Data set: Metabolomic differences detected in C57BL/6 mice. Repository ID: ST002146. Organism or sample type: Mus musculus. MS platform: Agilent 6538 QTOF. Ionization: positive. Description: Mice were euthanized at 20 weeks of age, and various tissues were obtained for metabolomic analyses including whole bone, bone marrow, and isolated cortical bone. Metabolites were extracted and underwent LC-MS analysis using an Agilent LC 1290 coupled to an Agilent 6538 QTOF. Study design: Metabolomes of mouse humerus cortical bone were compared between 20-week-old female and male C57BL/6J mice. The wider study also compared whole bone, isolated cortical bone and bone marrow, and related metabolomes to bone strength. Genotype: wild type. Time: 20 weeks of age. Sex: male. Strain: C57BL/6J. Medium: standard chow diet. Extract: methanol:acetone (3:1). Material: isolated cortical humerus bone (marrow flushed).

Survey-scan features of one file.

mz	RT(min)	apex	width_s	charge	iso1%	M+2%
282.160	6.22	3.2e3	15	-	-	-
614.242	6.22	1.8e3	15	-	-	-
592.256	6.25	6.4e3	20	1	32	18
348.130	6.25	2.1e3	12	-	-	-
207.010	6.25	2.1e3	23	-	-	-
267.995	6.25	1.8e3	14	-	-	-
214.003	6.25	1.6e3	37	-	-	-
461.263	6.25	1.5e3	18	-	-	-
473.140	6.25	1.5e3	7	-	-	-
332.091	6.25	1.4e3	27	-	-	-
526.306	6.27	1.1e4	25	1	38	-
174.143	6.27	3.7e3	52	-	-	-
289.977	6.27	1.4e3	11	-	-	-
254.144	6.29	1.0e4	38	-	-	-
226.152	6.29	3.0e3	57	-	-	-
875.548	6.29	2.2e3	12	-	-	-
242.039	6.29	1.8e3	11	-	-	-
128.140	6.29	1.7e3	22	-	-	-
886.529	6.29	1.5e3	11	-	-	-
115.082	6.29	1.4e3	23	-	-	-
546.279	6.31	1.0e4	10	2	51	-
427.292	6.31	8.0e3	7	-	-	-
535.811	6.31	7.3e3	7	-	-	-
101.962	6.31	5.5e3	26	-	-	-
548.288	6.31	3.5e3	26	-	-	-
450.282	6.31	2.9e3	10	-	-	-
790.557	6.31	2.4e3	12	-	-	-
899.555	6.31	2.4e3	10	-	-	-
1053.586	6.31	2.3e3	7	-	-	-
549.828	6.31	2.1e3	7	-	-	-
135.102	6.31	1.6e3	19	-	-	-
853.573	6.34	9.4e3	7	1	50	41
427.285	6.34	8.2e3	10	2	60	-
107.070	6.34	2.9e3	80	-	-	-
851.553	6.34	2.5e3	14	1	79	-
522.276	6.34	2.4e3	19	-	-	-
177.019	6.34	2.3e3	23	-	-	-
876.553	6.34	2.1e3	7	1	73	-
108.910	6.34	1.7e3	26	-	-	-
341.299	6.34	1.5e3	30	-	-	-
138.965	6.36	2.4e3	16	-	-	-
451.286	6.36	1.8e3	10	-	-	-
901.564	6.36	1.4e3	11	-	-	-
903.525	6.36	1.4e3	14	-	-	-
325.181	6.38	8.1e3	29	-	-	-
245.182	6.38	5.2e3	15	-	-	-
498.278	6.38	2.4e3	33	-	-	-
255.149	6.38	1.9e3	16	-	-	-
111.088	6.38	1.9e3	40	-	-	-
208.112	6.38	1.4e3	25	-	-	-
643.279	6.41	7.3e3	25	-	-	-
311.168	6.41	4.6e3	53	-	-	-
187.140	6.41	4.4e3	15	-	-	-
667.280	6.41	2.9e3	29	1	42	-
443.261	6.41	2.9e3	10	2	43	-
627.282	6.41	2.4e3	23	1	42	-
444.265	6.41	1.9e3	18	2	77	-
182.958	6.41	1.7e3	35	-	-	-
549.290	6.41	1.5e3	15	-	-	-
240.127	6.43	8.6e3	30	-	-	-
408.292	6.43	3.3e3	11	-	-	-
645.292	6.43	2.9e3	27	-	-	-
161.101	6.43	2.6e3	18	-	-	-
361.269	6.43	1.5e3	22	-	-	-
181.105	6.43	1.5e3	29	-	-	-
137.962	6.45	7.2e3	203	-	-	-
603.284	6.45	6.0e3	23	1	35	-
133.076	6.45	2.0e3	46	-	-	-
303.225	6.47	6.7e3	12	1	26	-
162.123	6.47	5.1e3	10	-	-	-
650.426	6.47	3.2e3	7	-	-	-
173.126	6.47	2.6e3	18	-	-	-
644.276	6.47	2.5e3	22	-	-	-
289.208	6.47	2.0e3	5	-	-	-
356.158	6.47	1.9e3	10	-	-	-
588.403	6.47	1.5e3	5	-	-	-
120.078	6.50	8.8e3	117	-	-	-
252.075	6.50	6.8e3	8	1	16	-
284.009	6.50	4.6e3	7	-	-	-
123.962	6.50	3.1e3	33	-	-	-
623.308	6.50	3.1e3	27	-	-	-
194.127	6.50	2.0e3	14	-	-	-
584.318	6.50	1.9e3	20	-	-	-
374.133	6.50	1.8e3	8	-	-	-
196.104	6.50	1.5e3	14	-	-	-
568.289	6.52	8.5e3	8	2	46	-
137.106	6.52	7.7e3	69	-	-	-
114.088	6.52	3.0e3	44	-	-	-
246.174	6.52	2.9e3	11	-	-	-
142.119	6.52	1.7e3	15	-	-	-
619.277	6.52	1.5e3	19	1	52	-
557.825	6.54	8.8e3	5	2	45	-
111.940	6.54	8.2e3	56	-	-	-
147.087	6.54	5.9e3	67	-	-	-
188.031	6.54	3.3e3	18	-	-	-
146.014	6.54	2.5e3	14	-	-	-
210.013	6.56	1.0e4	18	-	-	-
835.654	6.56	5.9e3	7	1	42	-
398.332	6.56	3.6e3	4	-	-	-
337.097	6.56	3.2e3	27	-	-	-
837.666	6.56	2.2e3	10	-	-	-
604.284	6.56	2.1e3	22	-	-	-
277.923	6.56	2.1e3	11	-	-	-
621.295	6.56	2.1e3	25	-	-	-
149.021	6.59	1.2e4	18	-	-	-
434.301	6.59	6.8e3	10	2	63	-
435.302	6.59	4.1e3	8	2	50	-
433.294	6.59	3.3e3	8	2	61	-
397.243	6.59	2.9e3	11	-	-	-
225.985	6.59	2.8e3	14	-	-	-
214.136	6.59	2.7e3	10	-	-	-
809.641	6.59	2.7e3	7	-	-	-
279.927	6.59	2.4e3	19	-	-	-
103.053	6.59	2.4e3	27	-	-	-
665.260	6.59	1.9e3	22	-	-	-
801.674	6.59	1.8e3	7	-	-	-
255.143	6.59	1.7e3	8	-	-	-
257.945	6.59	1.4e3	18	-	-	-
787.655	6.61	4.6e3	10	1	58	-
255.944	6.61	2.6e3	16	-	-	-
675.218	6.61	1.5e3	15	-	-	-
118.907	6.63	1.1e4	84	-	-	-
268.143	6.63	7.3e3	8	1	21	-
312.132	6.63	5.4e3	10	-	-	-
298.118	6.63	4.8e3	10	1	33	-
195.053	6.63	4.7e3	8	-	-	-
596.342	6.63	3.2e3	8	-	-	-
209.072	6.63	3.1e3	10	-	-	-
233.029	6.63	2.7e3	12	-	-	-
281.156	6.63	2.2e3	10	-	-	-
350.086	6.63	2.0e3	8	-	-	-
706.580	6.63	1.9e3	8	-	-	-
161.106	6.63	1.8e3	18	-	-	-
348.130	6.63	1.8e3	11	-	-	-
177.978	6.63	1.6e3	18	-	-	-
165.050	6.63	1.5e3	14	-	-	-
334.115	6.66	1.2e4	8	-	-	-
731.601	6.66	1.2e4	8	1	52	15
295.045	6.66	5.1e3	8	1	32	-
320.096	6.66	4.9e3	10	-	-	-
167.021	6.66	4.0e3	10	-	-	-
247.048	6.66	3.9e3	10	-	-	-
107.056	6.66	2.8e3	18	-	-	-
729.579	6.66	2.5e3	10	-	-	-
260.078	6.66	2.4e3	8	-	-	-
436.049	6.66	1.9e3	8	-	-	-
759.566	6.66	1.9e3	14	-	-	-
154.056	6.66	1.7e3	38	-	-	-
263.076	6.68	5.3e3	10	-	-	-
185.095	6.68	4.6e3	20	-	-	-
434.055	6.68	4.5e3	8	-	-	-
709.291	6.68	4.2e3	7	-	-	-
340.034	6.68	3.8e3	12	-	-	-
753.577	6.68	3.3e3	5	-	-	-
187.102	6.68	2.1e3	10	-	-	-
579.285	6.68	1.4e3	19	-	-	-
725.546	6.70	1.2e4	8	1	50	-
358.136	6.70	8.5e3	10	-	-	-
379.243	6.70	5.1e3	5	-	-	-
343.281	6.70	5.0e3	5	2	56	-
701.551	6.70	3.6e3	5	-	-	-
380.246	6.70	3.4e3	4	-	-	-
264.267	6.70	2.7e3	8	-	-	-
285.112	6.70	1.6e3	35	-	-	-
380.117	6.72	1.1e4	15	1	24	-
243.133	6.72	7.0e3	10	-	-	-
370.241	6.72	4.3e3	8	-	-	-
651.251	6.72	3.4e3	8	-	-	-
314.144	6.72	2.9e3	10	-	-	-
378.011	6.72	2.6e3	8	-	-	-
143.024	6.72	2.5e3	26	-	-	-
396.093	6.72	2.2e3	11	-	-	-
106.062	6.72	2.0e3	34	-	-	-
139.984	6.72	1.9e3	30	-	-	-
240.235	6.72	1.6e3	23	-	-	-
309.104	6.75	1.2e4	10	-	-	-
264.109	6.75	9.9e3	12	-	-	-
579.838	6.75	6.6e3	8	-	-	-
234.060	6.75	6.2e3	10	-	-	-
141.043	6.75	5.2e3	16	-	-	-
237.006	6.75	3.7e3	14	-	-	-
220.059	6.75	3.4e3	8	-	-	-
376.012	6.75	3.4e3	11	-	-	-
305.154	6.75	3.3e3	45	-	-	-
158.127	6.75	3.1e3	11	-	-	-
593.212	6.75	3.0e3	5	-	-	-
171.018	6.75	3.0e3	10	-	-	-
225.128	6.75	2.8e3	14	-	-	-
348.124	6.75	2.3e3	10	-	-	-
208.027	6.75	2.1e3	7	-	-	-
293.053	6.75	2.0e3	12	-	-	-
153.008	6.75	1.8e3	11	-	-	-
424.973	6.75	1.6e3	18	-	-	-
139.121	6.77	5.9e3	8	-	-	-
310.095	6.77	4.9e3	12	-	-	-
249.086	6.77	4.7e3	11	-	-	-
197.099	6.77	3.5e3	16	-	-	-
293.047	6.77	2.7e3	14	-	-	-
555.281	6.77	1.6e3	23	-	-	-
126.961	6.79	1.1e4	37	-	-	-
217.097	6.79	4.5e3	45	-	-	-
166.128	6.79	4.3e3	10	-	-	-
393.033	6.79	3.2e3	23	-	-	-
202.096	6.79	2.9e3	18	-	-	-
378.139	6.79	2.4e3	8	-	-	-
331.996	6.79	2.0e3	16	-	-	-
189.134	6.79	1.4e3	31	-	-	-
298.076	6.81	5.6e3	8	-	-	-
580.348	6.81	5.5e3	7	1	33	-
112.954	6.81	3.8e3	14	-	-	-
232.106	6.81	3.7e3	8	-	-	-
371.052	6.81	3.7e3	29	-	-	-
219.080	6.81	3.4e3	20	-	-	-
211.012	6.81	2.2e3	7	-	-	-
318.108	6.81	2.2e3	5	-	-	-
415.016	6.81	2.0e3	23	-	-	-
149.935	6.81	1.8e3	40	-	-	-
179.937	6.81	1.6e3	48	-	-	-
182.089	6.81	1.6e3	8	-	-	-
486.156	6.84	6.0e3	12	-	-	-
200.079	6.84	5.8e3	8	-	-	-
339.195	6.84	4.4e3	22	-	-	-
219.075	6.84	3.6e3	15	-	-	-
506.353	6.84	3.1e3	14	-	-	-
111.943	6.86	6.4e3	12	-	-	-
502.323	6.86	4.9e3	5	-	-	-
265.059	6.86	4.8e3	11	-	-	-
330.141	6.86	3.8e3	10	-	-	-
128.960	6.86	3.7e3	132	-	-	-
368.096	6.86	3.2e3	5	-	-	-
116.970	6.86	2.0e3	33	-	-	-
383.161	6.91	1.2e4	8	1	26	-
295.655	6.91	8.8e3	8	-	-	-
675.290	6.91	5.7e3	8	1	27	-
875.427	6.91	4.7e3	7	1	57	-
531.240	6.91	4.3e3	11	1	31	-
690.239	6.91	3.1e3	10	-	-	-
552.392	6.91	2.6e3	5	-	-	-
764.423	6.91	2.1e3	7	-	-	-
597.294	6.93	1.2e4	7	-	-	-
1283.506	6.93	1.1e4	5	1	80	105
648.273	6.93	8.7e3	7	1	44	48
296.151	6.93	7.9e3	10	2	36	-
652.281	6.93	7.2e3	7	-	-	-
929.433	6.93	7.0e3	5	1	50	-
663.252	6.93	6.8e3	7	1	55	-
313.627	6.93	6.7e3	10	-	-	-
550.375	6.93	6.3e3	8	-	-	-
280.073	6.93	5.8e3	10	-	-	-
601.850	6.93	5.0e3	5	-	-	-
572.799	6.93	4.8e3	7	-	-	-
274.611	6.93	4.5e3	8	-	-	-
905.437	6.93	4.3e3	5	-	-	-
856.969	6.93	4.3e3	5	-	-	-
1225.554	6.93	4.2e3	5	-	-	-
609.295	6.93	4.1e3	8	-	-	-
642.256	6.93	3.8e3	7	-	-	-
1216.602	6.93	3.5e3	5	-	-	-
1173.614	6.93	3.3e3	7	-	-	-
305.148	6.93	3.1e3	35	-	-	-
1243.615	6.93	3.0e3	5	-	-	-
294.102	6.93	2.9e3	8	-	-	-
288.074	6.93	2.8e3	7	-	-	-
653.294	6.93	2.5e3	5	-	-	-
131.082	6.93	2.5e3	5	-	-	-
107.081	6.93	1.9e3	8	-	-	-
656.231	6.93	1.6e3	8	-	-	-
582.285	6.95	1.2e4	7	-	-	-
584.293	6.95	1.0e4	5	2	46	-
575.307	6.95	9.4e3	8	-	-	-
290.623	6.95	7.0e3	4	-	-	-
573.807	6.95	7.0e3	7	-	-	-
340.124	6.95	6.8e3	8	-	-	-
612.312	6.95	6.0e3	7	-	-	-
275.043	6.95	5.2e3	10	-	-	-
378.085	6.95	5.0e3	8	-	-	-
1239.544	6.95	4.0e3	5	-	-	-
258.107	6.95	3.9e3	11	-	-	-
316.126	6.95	3.4e3	11	-	-	-
1237.524	6.95	3.1e3	5	-	-	-
301.629	6.95	2.0e3	7	-	-	-
291.644	6.97	1.2e4	8	2	39	-
380.157	6.97	1.1e4	8	-	-	-
1109.640	6.97	1.1e4	8	1	55	-
562.318	6.97	1.0e4	7	-	-	-
281.658	6.97	8.9e3	8	2	42	-
563.309	6.97	6.3e3	7	-	-	-
1067.685	6.97	5.9e3	5	-	-	-
299.627	6.97	5.0e3	5	-	-	-
289.640	6.97	4.5e3	10	-	-	-
252.954	6.97	4.1e3	14	-	-	-
311.162	6.97	3.6e3	23	-	-	-
571.793	6.97	3.6e3	8	-	-	-
628.284	6.97	3.4e3	11	-	-	-
156.517	6.97	3.2e3	11	-	-	-
1211.513	6.97	3.0e3	8	-	-	-
634.226	6.97	2.6e3	14	-	-	-
280.649	7.00	1.2e4	8	-	-	-
598.255	7.00	6.0e3	8	-	-	-
282.014	7.00	5.4e3	14	-	-	-
288.635	7.00	5.4e3	5	-	-	-
551.812	7.00	4.9e3	7	2	78	-
532.331	7.00	4.8e3	7	-	-	-
529.318	7.00	3.4e3	5	-	-	-
1043.686	7.00	3.4e3	5	-	-	-
1019.691	7.00	3.2e3	5	-	-	-
527.304	7.02	1.2e4	7	2	69	-
237.987	7.02	1.1e4	12	-	-	-
111.510	7.02	1.1e4	12	-	-	-
523.796	7.02	1.0e4	5	-	-	-
275.626	7.02	9.3e3	8	-	-	-
508.335	7.02	8.1e3	5	-	-	-
576.267	7.02	8.0e3	10	1	34	47
535.795	7.02	7.8e3	4	1	50	-
670.446	7.02	7.2e3	5	1	49	-
316.021	7.02	7.0e3	10	-	-	-
537.301	7.02	7.0e3	7	-	-	-
140.540	7.02	6.4e3	12	-	-	-
574.249	7.02	6.3e3	5	-	-	-
539.302	7.02	5.3e3	5	-	-	-
252.948	7.02	5.1e3	16	-	-	-
559.798	7.02	4.7e3	8	-	-	-
139.117	7.02	4.6e3	14	-	-	-
310.028	7.02	4.6e3	12	-	-	-
255.999	7.02	4.3e3	12	-	-	-
335.159	7.02	4.3e3	7	-	-	-
600.264	7.02	4.0e3	11	-	-	-
162.943	7.02	3.9e3	14	-	-	-
1098.616	7.02	3.8e3	5	-	-	-
1163.510	7.02	3.7e3	4	-	-	-
694.439	7.02	3.6e3	5	-	-	-
258.638	7.02	3.4e3	7	-	-	-
615.250	7.02	3.2e3	5	-	-	-
613.242	7.02	3.2e3	5	-	-	-
178.916	7.02	2.7e3	16	-	-	-
295.188	7.02	2.4e3	15	-	-	-
596.257	7.04	1.3e4	5	-	-	-
580.281	7.04	1.3e4	8	1	34	-
239.234	7.04	1.1e4	7	1	28	-
586.228	7.04	1.1e4	5	-	-	-
478.320	7.04	8.9e3	8	1	29	-
1011.626	7.04	6.8e3	5	-	-	-
459.241	7.04	5.7e3	7	-	-	-
588.225	7.04	5.2e3	5	-	-	-
296.050	7.04	4.6e3	7	-	-	-
1035.627	7.04	4.5e3	4	-	-	-
603.292	7.04	3.9e3	11	-	-	-
317.606	7.04	3.6e3	7	-	-	-
315.026	7.04	2.5e3	16	-	-	-
715.427	7.06	9.2e3	7	1	38	-
267.136	7.06	2.9e3	10	-	-	-
739.429	7.06	2.5e3	7	-	-	-
365.153	7.06	2.5e3	16	-	-	-
976.472	7.06	1.8e3	8	-	-	-
492.302	7.09	1.0e4	8	1	26	-
111.940	7.09	8.3e3	97	-	-	-
264.109	7.09	2.5e3	20	-	-	-
642.283	7.09	2.4e3	10	-	-	-
289.119	7.09	1.6e3	30	-	-	-
392.144	7.11	4.7e3	20	-	-	-
253.629	7.11	4.1e3	7	-	-	-
584.327	7.11	3.3e3	12	-	-	-
485.129	7.11	2.7e3	10	-	-	-
226.152	7.11	2.4e3	49	-	-	-
149.935	7.11	1.9e3	29	-	-	-
254.144	7.11	1.7e3	19	-	-	-
792.543	7.11	1.7e3	53	-	-	-
273.661	7.13	7.2e3	7	-	-	-
634.322	7.13	4.8e3	11	2	43	-
251.043	7.13	4.4e3	11	-	-	-
574.315	7.13	3.3e3	7	-	-	-
367.143	7.13	3.1e3	34	-	-	-
121.086	7.13	2.8e3	20	-	-	-
354.080	7.13	2.4e3	7	-	-	-
290.013	7.13	2.4e3	10	-	-	-
139.984	7.13	2.0e3	8	-	-	-
372.232	7.13	1.8e3	15	-	-	-
626.342	7.15	1.1e4	8	1	30	-
176.113	7.15	1.1e4	23	-	-	-
528.334	7.15	6.3e3	7	-	-	-
623.864	7.15	4.8e3	8	-	-	-
582.302	7.15	2.5e3	8	-	-	-
572.300	7.15	2.0e3	14	-	-	-
245.967	7.15	1.8e3	41	-	-	-
244.023	7.15	1.4e3	15	-	-	-
113.068	7.18	4.7e3	19	-	-	-
104.954	7.18	2.9e3	102	-	-	-
214.910	7.18	2.3e3	7	-	-	-
164.077	7.18	2.1e3	37	-	-	-
410.128	7.18	1.9e3	10	-	-	-
179.937	7.18	1.7e3	14	-	-	-
208.112	7.18	1.5e3	20	-	-	-
161.088	7.20	3.9e3	20	-	-	-
378.139	7.20	2.4e3	8	-	-	-
480.338	7.20	2.1e3	7	-	-	-
297.044	7.22	4.5e3	14	1	28	-
110.941	7.22	4.4e3	53	-	-	-
117.957	7.22	2.4e3	18	-	-	-
730.228	7.22	2.3e3	23	1	43	-
531.232	7.22	2.1e3	12	-	-	-
